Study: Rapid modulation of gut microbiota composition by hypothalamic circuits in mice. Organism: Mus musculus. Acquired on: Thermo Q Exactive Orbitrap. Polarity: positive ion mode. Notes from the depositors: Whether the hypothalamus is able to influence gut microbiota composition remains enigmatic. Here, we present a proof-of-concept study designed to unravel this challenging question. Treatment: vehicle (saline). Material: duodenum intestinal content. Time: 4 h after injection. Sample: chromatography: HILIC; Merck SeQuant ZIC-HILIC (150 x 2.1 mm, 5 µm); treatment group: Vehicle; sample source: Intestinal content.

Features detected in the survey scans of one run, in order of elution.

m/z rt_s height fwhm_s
155.0751 1002 4.6e4 173
142.0611 1002 4.0e4 183
317.2179 1005 2.2e5 16
209.9458 1005 7.0e4 13
575.2243 1005 6.6e4 13
424.7402 1005 6.0e4 16
372.2236 1005 5.2e4 19
179.1283 1009 7.6e5 10
347.2284 1009 3.3e5 19
333.1915 1009 2.3e5 16
298.1506 1009 2.0e5 16
292.2016 1009 7.0e4 19
114.0804 1009 5.3e4 61
374.2391 1009 5.3e4 22
294.2170 1012 5.7e5 13
570.3241 1012 3.9e5 13
333.2127 1012 3.6e5 13
414.2454 1012 1.4e5 13
152.0220 1012 1.1e5 128
186.1236 1012 6.8e4 19
289.1866 1015 1.3e6 13
122.0843 1015 1.2e6 29
293.2179 1015 8.7e5 10
137.1034 1015 8.2e5 16
214.6468 1015 6.0e5 16
148.1098 1015 6.0e5 16
84.0574 1015 5.2e5 96
242.6417 1015 4.7e5 13
154.1235 1015 3.9e5 16
343.2084 1015 3.0e5 16
146.1652 1015 2.8e5 19
169.0944 1015 2.8e5 19
187.1803 1015 2.3e5 16
347.1370 1015 1.9e5 13
459.2923 1015 1.5e5 13
154.1299 1015 1.0e5 13
330.1784 1015 9.4e4 13
373.2184 1015 8.2e4 19
167.0823 1015 8.1e4 26
312.1773 1015 6.1e4 16
136.1000 1015 5.0e4 19
209.1032 1015 4.9e4 22
330.2786 1015 4.8e4 138
172.1079 1015 4.6e4 38
157.0607 1015 4.5e4 70
214.2528 1015 4.5e4 369
171.1127 1015 3.8e4 202
357.2491 1018 1.3e6 16
79.9897 1018 8.0e5 38
84.0808 1018 7.6e5 57
129.1022 1018 6.0e5 22
114.0629 1018 5.9e5 26
272.1713 1018 4.9e5 13
67.0418 1018 4.1e5 38
147.1187 1018 3.6e5 13
160.0967 1018 2.5e5 86
216.2068 1018 1.5e5 13
288.6659 1018 1.5e5 26
347.2033 1018 1.4e5 13
247.0374 1018 1.4e5 19
276.1914 1018 1.1e5 13
110.0597 1018 9.1e4 70
386.2392 1018 6.9e4 13
183.1128 1018 6.6e4 13
112.0759 1018 5.0e4 32
137.1163 1018 4.8e4 13
165.0546 1018 4.4e4 173
232.1653 1021 1.6e6 16
136.0481 1021 8.1e5 77
438.2343 1021 4.5e5 16
375.2343 1021 3.0e5 16
462.2665 1021 2.5e5 16
191.0765 1021 2.4e5 19
284.1351 1021 1.2e5 13
173.1284 1021 1.1e5 38
576.3239 1021 8.4e4 19
399.1442 1021 7.0e4 22
269.0192 1021 4.2e4 19
233.1493 1021 3.3e4 38
246.1809 1025 1.7e6 19
185.1283 1025 1.3e6 19
369.2492 1025 4.9e5 19
363.2235 1025 2.5e5 13
310.1757 1025 1.9e5 13
361.2184 1025 1.5e5 13
115.0723 1025 7.3e4 83
114.0763 1025 6.6e4 35
154.0861 1025 3.7e4 122
259.2124 1025 3.5e4 74
74.0601 1028 1.0e6 16
475.2409 1031 9.5e5 13
114.0624 1031 6.4e5 64
290.1819 1031 5.2e5 13
123.5942 1031 3.9e5 13
205.1545 1031 2.0e5 16
249.0955 1031 1.6e5 16
241.1292 1031 1.5e5 13
497.2230 1031 7.7e4 16
310.3099 1031 6.9e4 199
288.2277 1031 6.5e4 22
229.1544 1031 5.9e4 67
99.0553 1031 5.0e4 70
171.0763 1031 3.8e4 74
123.0552 1034 8.3e5 35
79.9897 1034 6.6e5 29
257.1241 1034 4.9e5 13
329.1927 1034 3.5e5 16
430.2656 1034 3.2e5 16
319.1972 1034 3.1e5 13
114.0992 1034 2.0e5 48
279.1059 1034 7.7e4 13
84.0661 1034 4.6e4 16
81.0643 1034 4.5e4 331
402.2455 1034 4.4e4 26
158.1539 1034 3.8e4 131
260.1966 1037 5.7e5 13
246.1558 1037 4.1e5 16
491.2466 1037 2.0e5 16
70.0653 1037 2.0e5 45
177.0609 1037 1.3e5 16
187.1441 1037 1.1e5 13
155.0792 1037 1.1e5 16
345.2130 1037 8.4e4 29
475.2870 1037 6.1e4 13
315.2024 1041 2.1e5 25
114.0588 1041 1.2e5 32
244.1653 1041 7.5e4 16
116.0898 1041 3.9e4 83
338.1818 1044 2.9e5 13
317.1928 1044 2.6e5 16
85.0607 1044 3.3e4 29
262.1758 1047 2.0e5 13
114.0336 1047 1.7e5 61
333.2131 1047 1.2e5 13
397.2077 1047 8.4e4 13
114.0997 1050 1.2e5 35
428.7840 1050 8.9e4 16
114.0789 1050 5.8e4 343
164.9205 1050 4.1e4 35
357.3553 1050 3.3e4 29
115.0865 1053 8.4e5 48
118.0662 1053 2.0e5 13
103.1230 1053 9.6e4 19
388.2298 1053 6.1e4 19
216.2068 1053 4.1e4 13
113.1073 1053 3.6e4 61
160.1080 1053 3.2e4 22
114.0619 1056 4.1e5 19
284.1350 1056 2.6e5 13
310.1757 1056 2.4e5 16
135.0877 1056 9.2e4 80
89.0791 1056 6.0e4 649
159.1240 1056 3.4e4 154
130.1590 1060 1.0e6 202
141.1134 1060 6.2e5 25
270.1193 1060 3.5e5 16
288.2277 1060 3.5e5 13
218.1497 1060 2.6e5 16
60.0811 1060 2.5e5 344
243.1085 1060 2.0e5 16
301.1866 1060 1.1e5 13
144.6177 1060 1.0e5 13
292.1013 1060 1.0e5 16
97.0396 1060 7.5e4 802
278.1279 1060 5.6e4 29
137.0709 1060 4.8e4 372
155.9738 1060 3.6e4 103
114.0848 1060 3.3e4 80
76.0393 1063 1.7e6 64
122.0844 1063 9.0e5 54
213.0980 1063 8.7e5 13
133.1052 1063 6.0e5 61
114.0624 1063 4.7e5 32
213.6390 1063 1.2e5 16
235.0798 1063 9.2e4 13
142.9385 1063 7.0e4 71
115.0726 1063 4.8e4 209
87.0441 1063 4.8e4 64
134.0447 1063 4.0e4 161
228.1222 1063 3.7e4 122
128.0705 1066 1.4e6 80
118.0662 1066 2.3e5 13
289.1867 1066 2.1e5 16
121.0841 1066 1.1e5 70
333.1874 1066 8.6e4 29
190.1073 1066 4.7e4 58
217.1545 1066 4.0e4 160
166.0724 1066 3.3e4 26
123.0552 1073 7.5e5 42
175.1189 1073 1.5e5 13
110.0599 1073 1.0e5 67
303.1769 1073 9.0e4 19
331.1972 1073 7.9e4 16
336.2438 1073 5.0e4 19
138.1025 1073 4.4e4 39
183.9651 1073 3.6e4 173
79.9897 1076 6.3e5 93
141.1134 1076 5.5e5 16
114.0628 1076 4.9e5 19
167.1178 1076 1.8e5 19
